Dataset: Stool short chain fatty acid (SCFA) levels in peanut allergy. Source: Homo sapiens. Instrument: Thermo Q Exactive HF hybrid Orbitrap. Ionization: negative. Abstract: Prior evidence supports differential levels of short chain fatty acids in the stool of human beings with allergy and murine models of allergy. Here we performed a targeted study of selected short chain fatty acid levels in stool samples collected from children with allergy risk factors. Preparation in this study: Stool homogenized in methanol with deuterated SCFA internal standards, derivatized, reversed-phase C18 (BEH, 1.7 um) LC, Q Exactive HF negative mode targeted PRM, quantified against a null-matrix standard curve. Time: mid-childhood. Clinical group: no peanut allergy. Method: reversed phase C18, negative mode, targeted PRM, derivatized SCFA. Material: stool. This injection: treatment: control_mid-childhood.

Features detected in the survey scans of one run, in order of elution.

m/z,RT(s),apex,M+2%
415.8674,448,7.0e3,-
165.8938,448,6.3e3,-
188.8872,448,6.3e3,-
187.8732,448,5.5e3,-
171.9465,448,5.5e3,-
163.0394,448,5.2e3,-
276.9227,448,5.7e3,-
324.9432,448,4.7e3,-
296.8907,448,8.3e3,-
199.0585,448,5.5e3,-
226.9007,449,5.5e3,-
322.1957,449,8.9e3,-
344.9796,449,5.1e3,-
182.9211,449,1.3e4,-
389.1802,449,8.6e3,-
166.0138,449,7.1e3,-
216.9371,449,4.9e3,-
199.8992,449,9.0e3,-
327.8975,449,6.7e3,-
239.1230,449,6.2e3,-
363.8765,449,5.3e3,-
171.0195,449,5.2e3,-
272.9446,450,5.7e3,-
181.0158,450,1.1e4,-
271.9249,450,7.2e3,-
207.9840,450,5.5e3,-
318.8754,450,5.1e3,-
162.9819,451,5.1e3,-
392.8472,451,5.0e3,-
385.9806,451,1.0e4,-
363.0778,451,7.8e3,-
235.8637,451,7.1e3,-
254.9419,451,4.7e3,-
174.9966,451,2.3e4,-
332.0895,451,2.3e4,-
215.0098,451,2.2e4,-
382.9748,451,1.8e4,-
477.0122,451,1.7e4,-
287.0810,451,1.3e4,-
182.9211,451,1.3e4,-
235.9905,451,1.3e4,-
383.9830,451,1.1e4,-
356.8312,451,9.3e3,-
370.1164,451,9.0e3,-
229.9373,451,8.5e3,-
243.0110,451,6.9e3,-
166.0137,451,5.9e3,-
422.0592,452,1.9e4,-
179.0344,452,7.9e3,-
344.0425,452,7.0e3,-
230.9000,452,6.8e3,-
363.8892,452,5.8e3,-
422.9462,452,5.5e3,-
188.8872,452,5.2e3,-
498.9944,452,5.2e3,-
249.0305,452,4.6e3,-
456.9547,452,8.4e3,-
256.9374,452,5.9e3,-
458.9517,452,5.7e3,-
284.0683,452,5.6e3,-
204.0412,452,5.2e3,-
368.0081,452,5.1e3,-
390.8926,452,4.9e3,-
384.9725,452,1.3e4,-
371.1004,452,1.0e4,-
466.9833,452,8.7e3,-
344.9796,452,5.8e3,-
230.0242,452,5.0e3,-
382.9122,452,5.0e3,-
207.9759,453,5.4e3,-
445.1235,453,5.0e3,-
184.9181,453,4.8e3,-
196.0248,453,2.7e4,-
400.9100,453,7.8e3,-
468.8975,453,5.4e3,-
280.9387,453,5.1e3,-
416.8476,453,4.9e3,-
263.8897,454,5.0e3,-
237.9562,454,4.9e3,-
199.9210,454,4.7e3,-
274.9607,454,6.8e3,-
220.9128,454,6.2e3,-
441.8934,454,4.7e3,-
342.8253,454,4.6e3,-
298.8878,454,5.8e3,-
265.8513,455,9.8e3,-
256.9374,455,5.7e3,-
286.9127,455,8.5e3,-
214.9485,455,5.1e3,-
198.9223,455,5.0e3,-
242.8771,456,5.9e3,-
209.8336,456,4.9e3,-
225.9156,456,6.4e3,-
309.8569,457,1.0e4,-
248.8914,457,4.9e3,-
300.9196,457,4.6e3,-
475.8606,457,5.9e3,-
240.0450,458,1.3e4,-
301.1450,458,9.9e3,-
178.9935,458,5.9e3,-
347.1506,458,5.8e3,-
177.9517,458,4.9e3,-
199.8991,458,9.3e3,-
288.9150,458,6.0e3,-
420.8604,458,6.0e3,-
326.1882,458,4.9e3,-
261.8927,458,6.4e3,-
264.9097,459,5.1e3,-
267.8872,459,5.5e3,-
284.9324,459,4.8e3,-
171.1021,459,1.6e4,-
276.9226,459,5.2e3,-
156.9869,459,5.0e3,-
207.9758,459,4.9e3,-
320.9041,460,1.2e4,-
289.0934,460,8.2e3,-
300.9196,460,5.3e3,-
433.8375,460,4.9e3,-
217.8654,460,2.0e4,-
416.8476,460,5.4e3,-
160.9348,460,5.4e3,-
169.0500,460,5.1e3,-
303.9325,460,4.7e3,-
189.1128,461,1.0e4,-
350.8589,461,6.9e3,-
270.9489,461,5.3e3,-
384.8630,461,5.1e3,-
228.9941,462,1.7e4,-
199.8990,462,1.0e4,-
196.9464,462,7.3e3,-
339.8851,462,9.5e3,-
182.9211,462,9.4e3,-
294.9822,462,5.1e3,-
280.9387,462,5.0e3,-
214.9485,462,4.7e3,-
174.9156,462,1.2e4,-
243.0110,463,6.4e3,-
180.0410,463,5.2e3,-
183.9127,463,5.0e3,-
181.0159,463,1.1e4,-
365.8898,463,9.9e3,-
266.0787,464,2.1e4,-
325.8627,464,7.8e3,-
207.9843,464,5.4e3,-
411.8555,464,5.0e3,-
392.8471,464,4.7e3,-
235.9906,464,1.3e4,-
241.0390,464,9.1e3,-
223.0284,464,8.2e3,-
166.9427,464,5.1e3,-
287.0450,464,1.2e4,-
171.0194,464,6.9e3,-
167.0707,464,4.7e3,-
182.9213,465,1.2e4,-
199.8990,465,9.8e3,-
239.9352,465,4.6e3,-
174.9967,465,2.2e4,-
283.0689,465,1.0e4,-
182.8996,465,9.3e3,-
403.1267,465,9.1e3,-
391.8975,465,5.0e3,-
216.9666,465,4.9e3,-
326.8550,465,4.6e3,-
256.0498,465,5.8e3,-
254.9418,465,5.4e3,-
214.9485,465,5.2e3,-
300.0632,465,4.9e3,-
193.0502,465,5.6e3,-
166.0139,465,5.5e3,-
354.8964,465,4.9e3,-
345.8647,466,6.3e3,-
231.9556,466,4.9e3,-
168.0020,466,6.6e3,-
242.8761,466,6.5e3,-
287.9131,466,5.9e3,-
321.9043,466,1.2e4,-
174.8867,466,1.0e4,-
256.9375,466,5.2e3,-
363.8893,466,5.1e3,-
363.8765,466,4.9e3,-
173.1179,466,4.7e3,-
308.9075,467,5.2e3,-
199.8991,467,9.5e3,-
239.1230,467,7.3e3,-
364.1423,467,5.8e3,-
453.9273,467,5.0e3,-
272.0682,468,5.2e3,-
160.9147,468,4.7e3,-
348.8598,468,4.7e3,-
407.1216,468,2.7e4,-
168.0296,468,1.2e4,-
199.8986,468,7.1e3,-
185.9684,468,6.0e3,-
369.9224,468,4.8e3,-
420.8604,468,5.0e3,-
294.9823,468,5.8e3,-
324.9430,468,5.7e3,-
187.8732,468,5.6e3,-
441.8934,468,4.9e3,-
401.9262,469,1.3e4,-
